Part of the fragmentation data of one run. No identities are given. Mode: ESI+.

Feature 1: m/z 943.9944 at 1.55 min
strong (>30%): 943.989
medium (5-30%): 591.742 875.147 942.450
weak (<5%): 107.966 355.912 553.798 560.855 774.127 816.824 847.570 851.045

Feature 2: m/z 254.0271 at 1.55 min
strong (>30%): 254.025
medium (5-30%): 53.058 185.923 187.016 194.978 212.152 215.882
weak (<5%): 99.046 106.024 139.148 187.168 196.979 211.984 213.921

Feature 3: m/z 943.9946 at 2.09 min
strong (>30%): 943.988
medium (5-30%): 777.243
weak (<5%): 175.031 359.846 711.573 719.794 745.697 831.418 851.846

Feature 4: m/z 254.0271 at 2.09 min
strong (>30%): 254.026
weak (<5%): 52.982 68.018 100.991 112.026 137.113 149.189 149.904 157.027 175.181 191.041 195.095 228.890 243.876

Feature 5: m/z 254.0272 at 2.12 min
strong (>30%): 254.026
medium (5-30%): 213.921
weak (<5%): 49.978 73.877 73.941 117.961 153.032 159.129 173.075 195.017 196.178 201.174 210.007 237.227

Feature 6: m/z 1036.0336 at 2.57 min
strong (>30%): 943.990
medium (5-30%): 115.035 187.059 464.954 489.029 752.839 839.206 944.991 945.593 949.244

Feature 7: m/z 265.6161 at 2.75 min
strong (>30%): 257.103
medium (5-30%): 207.215 256.097 258.107
weak (<5%): 158.069 172.081 177.014 177.974 189.057 190.082 200.106 221.089 241.091 260.104

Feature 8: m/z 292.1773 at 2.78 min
strong (>30%): 212.117 257.101
medium (5-30%): 113.900 160.135 161.066 169.078 202.073 213.120 245.102 247.122 258.101 265.119 266.106 275.147

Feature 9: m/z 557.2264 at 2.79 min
strong (>30%): 412.089 427.113 540.197 557.224
medium (5-30%): 409.105 413.094 428.117 429.115 484.133 485.136 501.160 502.164 541.200 542.199

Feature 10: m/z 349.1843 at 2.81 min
strong (>30%): 349.184
medium (5-30%): 113.060 153.187 171.075 217.106 244.041 251.093 285.018 285.697 287.051 307.088 334.390 340.066
weak (<5%): 345.811

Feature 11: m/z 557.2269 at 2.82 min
strong (>30%): 412.090 427.115 540.198 557.225
medium (5-30%): 409.101 413.091 428.116 484.135 485.135 501.162 541.202
weak (<5%): 444.136 502.163 542.203

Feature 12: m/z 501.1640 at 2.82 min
strong (>30%): 412.089 427.113 484.135 485.139 501.160
medium (5-30%): 333.255 338.093 387.305 413.094 428.114 451.099 452.113 469.108 483.718

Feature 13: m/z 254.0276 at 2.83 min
strong (>30%): 222.168 252.196 254.025
medium (5-30%): 95.980 136.071 139.040 149.130 152.012 169.110 177.006 185.145 223.180 231.176 243.191

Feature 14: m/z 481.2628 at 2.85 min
strong (>30%): 481.260
medium (5-30%): 115.035 177.982 203.084 222.892 254.069 295.211 309.293 402.771 436.141 459.110 467.076 479.189 479.246

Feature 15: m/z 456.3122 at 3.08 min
strong (>30%): 228.058 292.017 414.264 456.305
medium (5-30%): 137.070 227.054 229.056 236.819 293.022 310.323 340.229 351.326 416.276 434.903

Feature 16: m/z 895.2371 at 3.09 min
strong (>30%): 459.111 460.114 461.109
medium (5-30%): 167.847 292.019 293.022 294.017 329.708 348.192 351.998 352.884 363.673 462.114 531.947

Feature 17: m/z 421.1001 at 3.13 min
strong (>30%): 293.015 421.097
medium (5-30%): 161.038 187.055 187.100 233.082 259.056 275.979 294.015 295.011 303.070 331.873 355.139 403.079

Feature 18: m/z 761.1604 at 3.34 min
strong (>30%): 303.995 412.045 414.042 761.161
medium (5-30%): 304.996 305.993 307.002 313.994 315.987 392.037 413.047 413.269 415.044
weak (<5%): 314.986

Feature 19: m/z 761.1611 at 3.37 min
strong (>30%): 303.995 412.043 414.042 761.158
medium (5-30%): 304.994 305.991 313.989 314.997 315.991 392.041 413.048 415.045 635.110
weak (<5%): 285.985

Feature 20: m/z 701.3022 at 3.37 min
strong (>30%): 372.105 373.106
medium (5-30%): 168.082 237.144 243.242 246.043 247.043 301.081 319.755 352.189 353.198 370.192 374.111 697.831

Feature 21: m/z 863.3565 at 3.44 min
strong (>30%): 727.380 728.381
medium (5-30%): 253.114 343.161 344.164 541.273 542.277 709.367 729.388
weak (<5%): 559.302 571.820 597.289 695.336 863.353

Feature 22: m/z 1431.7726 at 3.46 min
strong (>30%): 727.377 728.382
medium (5-30%): 729.384
weak (<5%): 730.385

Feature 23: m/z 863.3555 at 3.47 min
strong (>30%): 727.375 728.385
medium (5-30%): 133.083 211.108 264.280 343.157 372.191 432.747 472.239 541.286 543.282 727.484 729.377 863.354

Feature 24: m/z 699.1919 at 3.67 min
strong (>30%): 372.082
medium (5-30%): 176.052 191.030 191.070 222.191 313.067 319.150 350.137 351.103 356.430 357.268 373.080 430.023 501.975

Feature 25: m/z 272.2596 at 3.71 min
strong (>30%): 272.260
medium (5-30%): 104.072 110.960 131.000 137.018 149.009 158.961 163.156 164.979 169.118 185.156 189.011 190.035 229.209

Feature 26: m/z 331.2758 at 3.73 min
strong (>30%): 230.190 331.273
medium (5-30%): 130.063 162.128 170.154 191.071 192.075 231.196 233.204
weak (<5%): 123.075 135.005 163.129 174.127 196.864

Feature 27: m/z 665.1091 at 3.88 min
strong (>30%): 344.049 346.046
medium (5-30%): 345.050
weak (<5%): 343.894 347.049

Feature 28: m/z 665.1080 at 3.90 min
strong (>30%): 344.048 346.045
medium (5-30%): 345.050 347.048
weak (<5%): 362.055

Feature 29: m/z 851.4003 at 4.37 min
strong (>30%): 437.195
medium (5-30%): 438.192 807.993 851.394
weak (<5%): 230.890 432.375 437.459 439.206 482.886 488.866 674.898 675.611 785.949 849.308

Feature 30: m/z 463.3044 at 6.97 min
strong (>30%): 463.301
medium (5-30%): 135.056 156.085 158.964 180.102 186.080 247.166 275.888 337.048 337.156 349.214 365.147 365.193 428.250

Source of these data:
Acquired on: maXis
Preparation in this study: Compounds in DMSO at 10 mM, pooled from plate wells, analysed by LC-MS/MS on a maXis qTOF.
Material: pooled drug library compounds in DMSO
Run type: standard
Extract: DMSO
Study: FDA(Selleckchemicals) NIHcollectionIandII
